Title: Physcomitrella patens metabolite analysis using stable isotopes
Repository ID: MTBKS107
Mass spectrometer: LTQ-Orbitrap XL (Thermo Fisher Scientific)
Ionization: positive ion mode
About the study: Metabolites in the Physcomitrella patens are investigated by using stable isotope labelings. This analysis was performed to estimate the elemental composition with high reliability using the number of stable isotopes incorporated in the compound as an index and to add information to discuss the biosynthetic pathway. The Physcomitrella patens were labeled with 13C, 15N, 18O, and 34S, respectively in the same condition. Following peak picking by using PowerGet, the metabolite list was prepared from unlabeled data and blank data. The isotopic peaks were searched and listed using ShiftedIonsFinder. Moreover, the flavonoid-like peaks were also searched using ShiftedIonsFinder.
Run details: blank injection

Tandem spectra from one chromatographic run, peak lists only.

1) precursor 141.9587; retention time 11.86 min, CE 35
98.030 (999), 114.094 (89)

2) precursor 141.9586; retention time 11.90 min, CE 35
98.056 (999), 114.007 (104)

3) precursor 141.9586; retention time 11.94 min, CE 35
98.066 (999), 114.007 (104)

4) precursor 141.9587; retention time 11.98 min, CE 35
98.069 (999), 114.157 (94)

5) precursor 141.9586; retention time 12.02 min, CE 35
98.047 (999), 114.066 (113)

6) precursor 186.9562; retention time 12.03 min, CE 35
97.076 (176), 114.987 (269), 125.011 (225), 129.064 (85), 142.930 (260), 145.987 (999), 163.960 (95)

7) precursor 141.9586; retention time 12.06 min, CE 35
98.066 (999), 114.120 (96)

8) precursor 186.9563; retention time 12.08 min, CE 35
97.056 (153), 115.009 (286), 124.989 (234), 129.094 (92), 143.135 (197), 145.952 (999), 163.977 (95)

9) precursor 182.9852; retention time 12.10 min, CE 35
139.066 (41), 142.014 (999)

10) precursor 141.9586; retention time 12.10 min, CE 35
98.046 (999), 114.005 (98)

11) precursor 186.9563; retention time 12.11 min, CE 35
97.018 (157), 115.094 (297), 125.065 (231), 129.066 (88), 143.082 (220), 145.979 (999), 163.960 (104)

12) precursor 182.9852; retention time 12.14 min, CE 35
139.069 (41), 142.015 (999)

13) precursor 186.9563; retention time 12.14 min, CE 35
97.080 (167), 115.015 (276), 125.037 (243), 129.048 (78), 142.955 (279), 145.975 (999), 163.913 (90)

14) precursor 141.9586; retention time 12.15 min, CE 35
98.060 (999), 114.043 (105)

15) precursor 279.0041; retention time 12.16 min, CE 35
149.132 (50), 204.901 (107), 237.823 (999), 261.077 (129), 264.075 (41)

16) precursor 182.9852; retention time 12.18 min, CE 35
139.066 (73), 142.019 (999)

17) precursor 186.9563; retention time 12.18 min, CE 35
97.071 (144), 115.045 (267), 124.997 (225), 129.076 (84), 142.934 (287), 145.956 (999), 163.968 (95)

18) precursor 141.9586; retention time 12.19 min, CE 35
98.043 (999), 101.036 (58), 114.039 (106)

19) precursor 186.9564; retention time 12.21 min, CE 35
97.098 (162), 115.064 (293), 124.990 (223), 129.048 (83), 143.018 (257), 145.961 (999), 163.901 (94)

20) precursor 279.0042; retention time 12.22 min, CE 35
149.078 (43), 204.880 (85), 237.977 (999), 255.034 (40), 260.815 (216), 264.017 (52)

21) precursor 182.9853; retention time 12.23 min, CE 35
139.045 (48), 141.990 (999)

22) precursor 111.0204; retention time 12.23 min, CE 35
89.985 (999), 98.906 (512)

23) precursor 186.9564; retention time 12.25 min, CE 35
97.062 (159), 115.019 (276), 125.065 (254), 129.010 (87), 142.917 (260), 145.954 (999), 163.883 (94)

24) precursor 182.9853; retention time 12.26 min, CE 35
139.027 (37), 141.981 (999)

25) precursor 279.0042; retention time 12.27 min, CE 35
149.156 (64), 201.137 (36), 204.970 (144), 237.957 (999), 255.747 (87), 260.811 (233), 263.031 (40), 264.093 (44)

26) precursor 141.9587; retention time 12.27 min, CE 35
98.044 (999), 113.982 (109)

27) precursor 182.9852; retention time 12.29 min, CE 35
139.054 (38), 142.009 (999)

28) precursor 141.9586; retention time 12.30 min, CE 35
98.069 (999), 114.107 (107)

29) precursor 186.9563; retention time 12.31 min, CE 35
97.112 (166), 115.039 (277), 125.012 (221), 129.024 (91), 142.984 (233), 145.973 (999), 164.001 (105), 169.152 (36)

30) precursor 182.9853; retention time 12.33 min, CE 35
139.107 (44), 141.999 (999)

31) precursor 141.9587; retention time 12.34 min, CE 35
98.017 (999), 114.009 (100)

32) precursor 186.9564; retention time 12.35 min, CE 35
97.053 (161), 114.981 (287), 125.039 (221), 129.045 (83), 143.022 (249), 145.977 (999), 164.006 (94)

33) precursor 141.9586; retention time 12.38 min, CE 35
98.043 (999), 113.995 (99)

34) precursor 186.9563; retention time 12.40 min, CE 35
97.106 (157), 115.098 (286), 125.061 (239), 128.983 (81), 142.993 (235), 145.970 (999), 163.985 (93)

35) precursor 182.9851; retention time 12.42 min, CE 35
139.060 (38), 141.996 (999)

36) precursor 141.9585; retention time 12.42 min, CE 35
98.051 (999), 113.994 (99)

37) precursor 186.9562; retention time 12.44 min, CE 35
97.069 (161), 115.082 (280), 125.048 (246), 129.004 (88), 143.102 (207), 145.965 (999), 163.987 (96)

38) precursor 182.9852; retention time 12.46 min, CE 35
139.137 (39), 142.005 (999)

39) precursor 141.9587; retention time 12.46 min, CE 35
98.041 (999), 114.013 (107)

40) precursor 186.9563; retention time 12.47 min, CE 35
97.043 (158), 115.009 (275), 125.062 (253), 129.064 (82), 143.023 (247), 145.981 (999), 163.912 (95)

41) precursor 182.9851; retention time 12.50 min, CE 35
141.992 (999)

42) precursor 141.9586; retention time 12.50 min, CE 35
98.057 (999), 114.005 (98)

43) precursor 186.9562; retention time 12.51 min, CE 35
114.993 (276), 125.004 (206), 128.991 (91), 143.090 (232), 145.989 (999), 163.967 (84)

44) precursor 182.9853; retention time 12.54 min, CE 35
139.153 (37), 141.983 (999)

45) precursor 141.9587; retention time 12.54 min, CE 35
98.030 (999), 114.075 (102)

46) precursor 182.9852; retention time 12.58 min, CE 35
139.043 (37), 142.014 (999)

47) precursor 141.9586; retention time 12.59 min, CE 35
98.023 (999), 114.005 (106)

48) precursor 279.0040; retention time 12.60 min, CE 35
149.147 (86), 201.107 (41), 204.875 (182), 221.244 (40), 237.885 (999), 261.261 (96), 263.017 (51), 263.976 (55)

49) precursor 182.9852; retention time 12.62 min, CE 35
139.037 (37), 141.996 (999)

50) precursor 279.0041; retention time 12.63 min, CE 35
149.133 (78), 167.067 (40), 201.096 (32), 204.826 (176), 234.989 (30), 237.816 (999), 255.213 (56), 255.949 (52), 260.831 (229)

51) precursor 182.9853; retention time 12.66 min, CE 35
139.042 (34), 141.996 (999)
